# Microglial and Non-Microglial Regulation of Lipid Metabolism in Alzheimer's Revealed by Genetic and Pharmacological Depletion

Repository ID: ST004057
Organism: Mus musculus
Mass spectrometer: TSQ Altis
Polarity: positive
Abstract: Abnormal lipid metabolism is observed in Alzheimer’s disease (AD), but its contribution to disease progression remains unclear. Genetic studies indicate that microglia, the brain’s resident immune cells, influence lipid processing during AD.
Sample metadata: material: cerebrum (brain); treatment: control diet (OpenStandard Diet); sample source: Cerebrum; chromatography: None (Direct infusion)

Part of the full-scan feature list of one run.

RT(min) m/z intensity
0.97 871.4 4.0e5
0.97 893.8 3.8e5
0.97 607.7 2.7e5
0.97 968.5 2.7e5
0.97 880.2 2.0e5
0.99 871.7 3.8e5
0.99 909.7 3.5e5
0.99 978.0 2.8e5
0.99 976.7 2.5e5
0.99 877.1 2.3e5
0.99 928.6 2.3e5
0.99 992.8 2.3e5
1.00 656.8 4.5e5
1.00 858.0 2.5e5
1.00 892.4 1.7e5
5.02 982.9 2.4e5
5.02 957.3 2.1e5
5.02 964.4 2.0e5
5.04 905.0 1.8e5
5.04 606.9 1.8e5
5.05 908.7 4.9e5
5.05 897.8 3.4e5
5.05 623.8 2.5e5
5.05 928.1 2.1e5
5.05 605.7 2.1e5
5.05 932.1 1.9e5
5.05 992.2 1.8e5
5.06 914.1 4.6e5
5.06 952.1 3.5e5
5.06 824.4 2.8e5
5.06 837.2 2.5e5
5.06 624.3 2.4e5
5.06 956.2 2.2e5
5.08 749.7 8.0e5
5.08 874.3 6.3e5
5.08 907.1 2.4e5
5.08 867.3 2.0e5
5.08 656.2 1.9e5
5.09 699.3 5.0e5
5.09 730.3 3.5e5
5.09 897.5 3.0e5
5.09 708.9 2.9e5
5.09 864.4 2.9e5
5.09 896.3 2.6e5
5.09 854.1 2.6e5
5.09 939.2 2.5e5
5.09 859.1 2.1e5
5.09 950.2 1.8e5
5.09 906.1 1.8e5
5.10 916.4 2.8e5
5.10 909.3 2.3e5
5.12 707.4 6.1e5
5.12 879.3 2.1e5
5.12 980.2 2.0e5
5.12 863.1 1.9e5
5.12 611.8 1.8e5
5.12 649.8 1.7e5
5.13 748.9 3.9e5
5.13 938.6 3.7e5
5.13 640.3 3.6e5
5.13 717.0 3.3e5
5.13 882.4 2.9e5
5.13 944.2 2.5e5
5.13 889.1 2.4e5
5.13 648.8 2.1e5
5.14 617.2 2.8e5
5.14 660.9 2.5e5
5.16 620.4 3.9e5
5.16 744.9 2.7e5
5.16 635.1 2.7e5
5.16 936.7 2.5e5
5.16 870.0 2.4e5
5.16 608.9 2.4e5
5.17 776.7 4.5e5
5.18 891.5 2.8e5
5.20 600.4 5.0e5
5.20 978.0 2.2e5
5.20 981.0 2.1e5
5.20 993.5 1.9e5
5.20 905.1 1.7e5
5.21 750.0 3.7e5
5.21 744.1 2.8e5
5.21 960.0 2.8e5
5.21 637.6 2.7e5
5.21 970.6 2.5e5
5.21 989.0 2.5e5
5.21 886.1 2.4e5
5.21 996.2 2.4e5
5.21 900.1 2.2e5
5.21 625.9 2.2e5
5.21 918.4 2.1e5
5.21 925.6 2.1e5
5.22 953.6 3.7e5
5.22 952.6 3.2e5
5.22 955.2 3.0e5
5.22 960.4 2.9e5
5.22 600.7 1.8e5
5.24 752.3 5.4e5
5.24 706.9 3.8e5
5.24 846.9 3.0e5
